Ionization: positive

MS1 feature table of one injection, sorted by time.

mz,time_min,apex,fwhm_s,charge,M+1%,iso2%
741.547,2.81,3.4e3,3,-,-,-
530.108,2.81,3.0e3,3,-,-,-
256.954,2.81,2.7e3,6,-,-,-
529.966,2.82,3.6e3,3,-,-,-
741.744,2.82,3.3e3,3,-,-,-
521.782,2.83,2.8e3,2,2,54,-
481.258,2.83,7.3e3,2,1,25,-
271.920,2.83,2.8e3,2,-,-,-
476.305,2.84,1.4e4,2,1,19,-
721.279,2.84,5.1e3,2,2,69,-
282.907,2.84,3.3e3,2,-,-,-
740.250,2.84,2.9e3,2,2,73,-
585.810,2.84,2.9e3,2,2,88,-
239.969,2.85,8.2e3,3,-,-,-
691.649,2.85,2.6e3,3,2,47,-
215.092,2.85,4.1e3,30,-,-,-
236.999,2.85,2.9e3,7,-,-,-
186.035,2.85,2.7e3,128,-,-,-
718.161,2.86,2.7e3,3,3,77,-
165.046,2.86,3.8e3,132,-,-,-
623.818,2.86,3.2e3,3,2,65,-
594.614,2.87,4.7e3,2,3,105,-
433.941,2.87,4.6e3,2,2,56,-
578.253,2.87,4.4e3,2,3,83,-
847.898,2.87,4.0e3,2,2,103,-
498.235,2.87,3.9e3,2,1,30,-
730.412,2.87,3.1e3,2,-,-,-
452.250,2.87,5.5e3,2,2,50,-
434.193,2.87,4.1e3,2,1,21,-
393.201,2.88,1.3e4,2,2,47,-
393.452,2.88,1.2e4,2,-,-,-
523.932,2.88,7.8e3,2,3,87,-
623.064,2.88,2.8e3,3,-,-,-
622.814,2.88,2.6e3,3,2,85,-
520.803,2.89,1.9e4,2,2,54,-
499.597,2.89,4.9e3,3,3,69,-
261.038,2.89,2.7e3,3,-,-,-
681.383,2.90,3.4e3,2,2,96,-
503.890,2.90,3.3e3,3,-,-,-
525.284,2.91,4.4e3,2,-,-,-
462.744,2.91,3.7e3,2,-,-,-
681.376,2.91,3.2e3,3,2,100,-
520.332,2.91,9.6e3,2,-,-,-
434.232,2.91,5.1e3,2,2,39,-
445.257,2.91,3.4e3,2,-,-,-
423.258,2.92,5.1e3,2,2,48,-
494.277,2.92,2.8e3,2,2,48,-
539.791,2.92,2.6e3,2,-,-,-
572.812,2.93,5.1e3,3,2,61,-
282.907,2.93,3.8e3,6,-,-,-
394.858,2.93,2.8e3,3,3,45,-
471.009,2.93,8.1e3,2,2,58,-
471.258,2.93,8.0e3,3,2,34,-
257.975,2.93,7.8e3,10,-,-,-
564.319,2.94,1.1e4,2,2,59,-
604.311,2.94,5.7e3,2,3,100,-
627.678,2.94,4.2e3,2,3,94,-
528.788,2.94,5.3e3,2,2,58,-
419.720,2.94,5.2e3,2,2,45,-
621.832,2.95,3.1e3,3,2,63,-
475.222,2.95,2.7e3,2,-,-,-
400.240,2.95,1.6e4,2,3,70,-
610.845,2.95,9.1e3,2,2,66,-
514.803,2.95,6.3e3,3,2,59,-
412.882,2.95,4.8e3,3,3,61,-
271.913,2.95,2.7e3,1,-,-,-
503.765,2.96,1.3e4,2,2,56,-
448.209,2.96,4.3e3,3,3,90,-
441.266,2.96,2.9e3,2,-,-,-
648.337,2.96,2.6e3,2,3,98,-
564.359,2.97,7.1e3,2,1,27,-
574.807,2.98,1.1e4,2,2,67,-
276.126,2.98,3.8e3,2,-,-,-
652.684,2.99,7.1e3,3,3,108,-
628.336,2.99,5.3e3,3,2,39,-
437.250,2.99,4.1e3,3,2,43,-
628.081,2.99,3.7e3,2,2,103,-
837.772,2.99,2.7e3,2,-,-,-
459.478,3.00,7.0e3,3,-,-,-
459.230,3.00,6.0e3,2,2,60,-
611.966,3.00,3.0e3,3,3,127,-
441.295,3.00,3.0e3,2,-,-,-
628.330,3.00,5.2e3,2,2,39,-
553.296,3.01,7.0e3,2,2,70,-
282.903,3.01,3.3e3,5,-,-,-
218.974,3.01,2.7e3,20,-,-,-
239.966,3.01,9.4e3,94,-,-,-
198.941,3.02,1.3e4,3,-,-,-
194.153,3.02,9.2e3,114,-,-,-
101.951,3.02,6.4e3,1,-,-,-
280.098,3.02,5.9e3,2,-,-,-
88.022,3.02,5.5e3,1,-,-,-
100.113,3.02,4.8e3,1,-,-,-
225.197,3.02,2.9e3,1,-,-,-
216.950,3.02,2.6e3,21,-,-,-
255.945,3.02,2.1e4,62,1,14,-
539.959,3.02,9.5e3,2,3,94,-
257.975,3.02,8.0e3,64,-,-,-
809.433,3.02,3.3e3,2,2,84,-
473.409,3.02,3.1e3,2,-,-,-
783.362,3.02,2.8e3,3,-,-,-
271.913,3.02,2.7e3,6,-,-,-
508.025,3.03,4.5e3,3,2,32,-
507.775,3.03,4.0e3,2,2,81,-
783.856,3.03,1.2e4,3,2,72,-
652.025,3.03,6.2e3,3,3,103,-
543.801,3.03,5.4e3,3,2,60,-
608.385,3.03,5.0e3,2,-,-,-
472.768,3.03,2.8e3,3,2,64,-
535.554,3.04,5.3e3,2,3,69,-
199.188,3.04,3.7e3,177,-,-,-
203.032,3.04,3.1e3,14,-,-,-
478.296,3.05,3.0e3,2,2,64,-
457.007,3.06,3.3e3,2,2,59,-
646.844,3.06,2.8e3,2,2,76,-
457.260,3.06,3.3e3,2,-,-,-
540.040,3.07,9.0e3,2,-,-,-
539.792,3.07,8.0e3,3,1,12,-
719.381,3.07,3.4e3,3,3,114,-
502.775,3.08,4.4e3,2,2,48,-
491.943,3.08,3.1e3,2,3,79,-
558.274,3.08,2.6e3,2,3,84,-
834.981,3.09,3.0e3,2,2,89,-
556.990,3.09,1.1e4,3,3,90,-
652.410,3.09,3.2e3,2,-,-,-
569.639,3.09,2.9e3,3,3,85,-
436.253,3.10,3.8e3,3,2,45,-
326.066,3.10,2.8e3,3,-,-,-
118.122,3.11,6.2e3,52,-,-,-
539.298,3.11,4.4e3,2,3,86,-
443.007,3.11,2.9e3,2,-,-,-
442.755,3.11,3.0e3,2,2,60,-
497.211,3.12,7.9e3,2,3,76,-
451.221,3.12,3.0e3,2,-,-,-
255.942,3.13,1.8e4,13,-,-,-
470.759,3.13,5.0e3,2,2,63,-
536.054,3.13,3.0e3,2,-,-,-
535.803,3.13,2.7e3,3,-,-,-
236.999,3.13,2.6e3,4,-,-,-
513.812,3.13,3.9e3,3,2,60,-
655.887,3.13,2.8e3,2,2,69,-
936.269,3.13,2.7e3,3,-,-,-
936.132,3.14,3.9e3,3,-,-,-
282.907,3.14,3.3e3,12,-,-,-
256.951,3.14,2.8e3,4,-,-,-
273.166,3.14,1.9e4,3,1,13,-
693.366,3.14,2.9e3,3,1,29,-
177.952,3.14,2.7e3,68,-,-,-
904.886,3.16,1.2e4,2,2,93,-
229.139,3.16,1.0e4,5,1,12,-
923.863,3.16,4.2e3,2,2,77,-
173.078,3.16,3.1e3,3,-,-,-
716.377,3.16,2.8e3,3,2,54,-
915.869,3.16,2.6e3,2,2,99,-
616.243,3.16,7.5e3,2,3,83,-
260.185,3.16,6.2e3,2,-,-,-
217.107,3.16,6.2e3,3,-,-,-
277.066,3.17,3.5e3,2,-,-,-
875.010,3.17,3.3e3,2,-,-,-
874.814,3.17,3.1e3,3,-,-,-
204.105,3.17,4.8e3,2,-,-,-
875.216,3.17,3.0e3,2,-,-,-
358.714,3.17,2.7e3,2,-,-,-
61.007,3.18,2.8e3,50,-,-,-
863.407,3.19,5.3e3,3,-,-,-
863.815,3.19,5.0e3,3,-,-,-
271.913,3.19,2.6e3,5,-,-,-
129.978,3.19,2.6e3,11,-,-,-
863.611,3.19,6.8e3,2,-,-,-
863.808,3.19,5.6e3,3,-,-,-
864.008,3.19,3.9e3,2,-,-,-
167.549,3.20,3.1e3,96,-,-,-
837.997,3.20,7.8e3,3,-,-,-
838.197,3.20,6.3e3,2,-,-,-
837.796,3.20,5.8e3,2,-,-,-
838.597,3.20,2.8e3,2,-,-,-
838.396,3.21,4.0e3,2,-,-,-
282.903,3.21,3.3e3,6,-,-,-
837.594,3.21,2.8e3,3,-,-,-
735.069,3.21,8.1e3,2,3,121,-
503.244,3.21,3.8e3,2,-,-,-
503.785,3.22,6.3e3,3,-,-,-
503.535,3.22,6.0e3,3,2,62,-
271.117,3.22,5.6e3,3,-,-,-
670.659,3.22,3.9e3,2,3,101,-
671.376,3.22,3.6e3,2,-,-,-
862.197,3.22,2.7e3,2,-,-,-
430.243,3.22,1.5e4,2,1,20,-
854.811,3.22,1.4e4,2,1,8,-
855.011,3.22,1.2e4,2,-,-,-
854.609,3.22,1.1e4,2,1,20,-
855.212,3.22,7.7e3,2,-,-,-
854.410,3.22,5.3e3,2,1,80,-
862.399,3.22,3.6e3,2,-,-,-
236.999,3.22,2.8e3,4,-,-,-
862.599,3.22,2.7e3,2,-,-,-
829.445,3.23,3.1e3,2,2,69,-
256.954,3.23,2.6e3,8,-,-,-
843.406,3.24,1.9e4,2,-,-,-
843.607,3.24,1.5e4,2,-,-,-
843.208,3.24,1.5e4,2,1,19,-
843.810,3.24,1.0e4,2,-,-,-
843.010,3.24,6.7e3,2,1,82,-
850.996,3.24,4.1e3,2,-,-,-
851.193,3.24,3.7e3,3,-,-,-
850.796,3.24,3.1e3,2,-,-,-
851.398,3.24,2.7e3,2,-,-,-
405.676,3.25,3.2e3,3,2,51,-
817.796,3.25,1.5e4,2,-,-,-
817.596,3.25,1.3e4,2,1,16,-
817.995,3.25,1.3e4,2,-,-,-
818.196,3.25,8.8e3,3,-,-,-
817.395,3.25,5.7e3,2,1,83,-
772.394,3.25,3.5e3,2,-,-,-
825.580,3.25,3.3e3,2,-,-,-
215.049,3.26,2.1e4,2,-,-,-
472.021,3.26,1.4e4,2,1,15,9
411.004,3.26,8.2e3,2,1,16,-
367.040,3.26,6.2e3,3,1,20,-
957.141,3.26,3.9e3,3,-,-,-
957.288,3.26,3.8e3,3,-,-,-
956.997,3.26,3.8e3,3,-,-,-
825.384,3.26,3.7e3,3,-,-,-
445.087,3.26,3.5e3,3,-,-,-
825.183,3.26,3.2e3,2,-,-,-
487.995,3.26,3.2e3,2,-,-,-
389.022,3.26,3.2e3,2,-,-,-
446.013,3.26,2.9e3,3,-,-,-
595.963,3.26,2.9e3,3,-,-,-
688.339,3.26,2.9e3,2,2,80,-
464.024,3.26,2.6e3,3,-,-,-
901.032,3.26,4.9e3,3,-,-,-
445.079,3.26,3.3e3,3,-,-,-
957.426,3.26,3.1e3,3,-,-,-
688.598,3.26,3.1e3,2,2,46,-
633.337,3.26,3.0e3,2,2,49,-
956.852,3.26,2.8e3,3,1,32,-
197.035,3.26,2.7e3,3,-,-,-
622.343,3.27,4.4e3,2,2,78,-
900.831,3.27,4.2e3,3,-,-,-
900.633,3.27,4.1e3,3,-,-,-
901.233,3.27,3.7e3,3,-,-,-
259.199,3.27,1.1e4,2,-,-,-
553.784,3.28,3.6e3,3,2,50,-
553.531,3.28,3.0e3,3,2,84,-
236.999,3.29,2.6e3,6,-,-,-
203.062,3.30,7.2e3,4,-,-,-
176.553,3.30,3.4e3,184,-,-,-
129.978,3.30,2.6e3,48,-,-,-
315.076,3.31,4.2e3,2,-,-,-
282.907,3.31,3.3e3,4,-,-,-
736.381,3.31,3.4e3,2,2,67,-
255.942,3.32,1.7e4,10,-,-,-
285.131,3.32,1.7e4,2,-,-,-
256.954,3.32,2.6e3,3,-,-,-
185.114,3.33,1.9e4,3,-,-,-
869.815,3.33,7.0e3,3,-,-,-
725.013,3.33,6.3e3,2,3,71,-
247.083,3.33,6.2e3,3,-,-,-
870.014,3.33,6.0e3,3,-,-,-
724.848,3.33,5.2e3,2,3,107,-
797.976,3.33,3.9e3,3,-,-,-
369.145,3.33,3.8e3,3,-,-,-
869.409,3.33,2.6e3,3,-,-,-
987.477,3.33,1.9e4,2,2,96,-
845.965,3.33,1.7e4,3,-,-,-
651.132,3.33,1.1e4,3,-,-,-
988.227,3.33,1.1e4,2,-,-,-
987.225,3.33,8.2e3,2,-,-,-
766.699,3.33,8.1e3,4,-,-,-
830.509,3.33,7.2e3,3,-,-,-
766.856,3.33,6.9e3,3,-,-,-
712.085,3.33,6.2e3,2,-,-,-
869.609,3.33,5.4e3,2,1,25,-
905.918,3.33,5.4e3,4,-,-,-
870.213,3.33,4.5e3,3,-,-,-
797.779,3.33,4.3e3,2,-,-,-
767.009,3.33,3.9e3,3,-,-,-
906.105,3.33,3.7e3,4,-,-,-
996.710,3.33,3.6e3,3,2,113,-
996.511,3.33,3.4e3,4,-,-,-
798.169,3.33,3.3e3,3,-,-,-
870.414,3.33,3.1e3,2,-,-,-
996.967,3.33,3.1e3,2,2,95,-
846.571,3.33,3.0e3,4,-,-,-
790.191,3.33,2.9e3,2,-,-,-
790.384,3.33,2.7e3,2,-,-,-
769.427,3.34,1.9e4,4,-,-,-
846.069,3.34,1.6e4,4,-,-,-
705.396,3.34,1.4e4,2,-,-,-
650.976,3.34,1.2e4,3,-,-,-
846.270,3.34,1.1e4,4,-,-,-
939.738,3.34,7.7e3,3,-,-,-
830.678,3.34,6.0e3,3,-,-,-
939.633,3.34,5.1e3,2,-,-,-
846.469,3.34,5.0e3,4,-,-,-
712.227,3.34,4.2e3,4,-,-,-
849.964,3.34,2.7e3,3,-,-,-
769.518,3.34,1.1e4,3,-,-,-
858.612,3.35,1.1e4,2,-,-,-
858.210,3.35,9.9e3,2,1,21,-
858.812,3.35,7.4e3,3,-,-,-
715.848,3.35,6.8e3,3,-,-,-
664.611,3.35,3.5e3,5,-,-,-
865.997,3.35,3.3e3,2,-,-,-
939.850,3.35,1.2e4,3,-,-,-
858.411,3.35,1.2e4,3,-,-,-
715.511,3.35,1.1e4,2,-,-,-
715.346,3.35,8.6e3,3,3,111,-
859.010,3.35,4.4e3,2,-,-,-
858.007,3.35,4.0e3,2,-,-,-
705.643,3.35,2.9e3,3,-,-,-
240.150,3.36,1.5e4,2,-,-,-
832.400,3.36,5.1e3,2,1,75,-
693.831,3.36,3.0e3,3,-,-,-
866.206,3.36,2.7e3,2,-,-,-
832.798,3.36,1.1e4,2,-,-,-
832.601,3.36,9.8e3,2,1,24,-
832.998,3.36,9.8e3,3,-,-,-
694.168,3.36,7.4e3,2,3,64,-
693.998,3.36,7.0e3,2,3,93,-
833.201,3.36,6.4e3,3,-,-,-
678.853,3.36,4.0e3,2,2,87,-
840.391,3.36,3.0e3,2,-,-,-
939.959,3.37,1.4e4,3,-,-,-
185.022,3.37,6.6e3,34,-,-,-
641.250,3.37,9.8e3,2,3,102,-
940.298,3.37,8.7e3,5,-,-,-
940.410,3.37,5.0e3,5,-,-,-
628.598,3.37,3.4e3,2,3,101,-
481.187,3.37,3.4e3,2,2,84,-
961.370,3.37,3.1e3,2,2,90,-
653.894,3.37,3.1e3,3,3,87,-
998.686,3.38,1.7e4,5,-,-,-
940.180,3.38,1.3e4,6,-,-,-
887.837,3.38,7.9e3,4,-,-,-
257.135,3.38,3.1e3,3,-,-,-
594.546,3.38,2.9e3,3,-,-,-
481.438,3.38,2.8e3,2,-,-,-
940.066,3.38,1.7e4,4,-,-,-
341.130,3.38,2.9e3,2,-,-,-
998.942,3.39,1.1e4,3,-,-,-
998.814,3.39,1.4e4,6,-,-,-
999.065,3.39,5.4e3,3,-,-,-
999.192,3.39,3.2e3,3,-,-,-
830.353,3.39,2.9e3,3,-,-,-
933.296,3.40,3.7e3,3,-,-,-
933.236,3.42,4.3e3,3,-,-,-
881.277,3.42,3.7e3,3,-,-,-
991.314,3.42,7.0e3,5,-,-,-
991.444,3.42,5.6e3,3,-,-,-
203.063,3.43,8.9e3,3,-,-,-
805.388,3.44,1.4e4,2,1,8,-
805.186,3.44,1.1e4,2,1,20,-
805.587,3.44,1.1e4,2,-,-,-
805.787,3.44,8.4e3,2,-,-,-
804.986,3.44,5.6e3,3,1,78,-
873.941,3.44,6.6e3,3,2,88,-
808.401,3.44,4.5e3,2,-,-,-
595.613,3.44,3.1e3,2,3,91,-
118.121,3.46,6.1e3,14,-,-,-
615.901,3.46,5.1e3,2,-,-,-
616.103,3.46,3.5e3,3,-,-,-
615.498,3.46,3.3e3,3,-,-,-
282.907,3.46,3.3e3,5,-,-,-
887.782,3.46,3.1e3,2,-,-,-
615.700,3.47,5.8e3,3,-,-,-
769.622,3.47,3.6e3,2,-,-,-
769.372,3.47,3.3e3,3,2,58,-
835.000,3.48,4.6e3,2,-,-,-
723.801,3.48,4.1e3,2,-,-,-
775.573,3.48,3.9e3,4,-,-,-
834.844,3.48,3.8e3,3,-,-,-
723.934,3.48,3.0e3,4,-,-,-
256.951,3.48,2.8e3,3,-,-,-
229.142,3.48,5.0e3,2,-,-,-
775.428,3.48,4.3e3,3,-,-,-
723.868,3.48,3.5e3,3,-,-,-
304.247,3.49,1.1e4,2,1,15,-
262.073,3.49,6.0e3,3,-,-,-
284.057,3.50,4.7e3,3,-,-,-
414.185,3.50,2.8e3,3,-,-,-
331.209,3.50,8.7e3,4,1,16,-
98.983,3.51,4.6e3,3,-,-,-
183.077,3.51,3.3e3,2,-,-,-
318.877,3.52,7.6e3,2,-,-,-
280.099,3.52,6.5e3,2,-,-,-
231.907,3.52,6.4e3,125,-,-,-
151.035,3.52,6.2e3,109,-,-,-
100.112,3.52,4.6e3,2,-,-,-
165.982,3.52,2.6e3,2,-,-,-
272.933,3.52,9.6e3,133,-,-,-
90.526,3.52,4.0e3,123,-,-,-
256.954,3.52,3.0e3,3,-,-,-
255.942,3.53,1.9e4,35,-,-,-
687.138,3.54,2.6e3,3,-,-,-
171.148,3.54,1.8e4,2,1,10,-
712.048,3.55,1.5e4,2,3,109,-
236.999,3.55,2.6e3,10,-,-,-
282.907,3.56,3.7e3,14,-,-,-
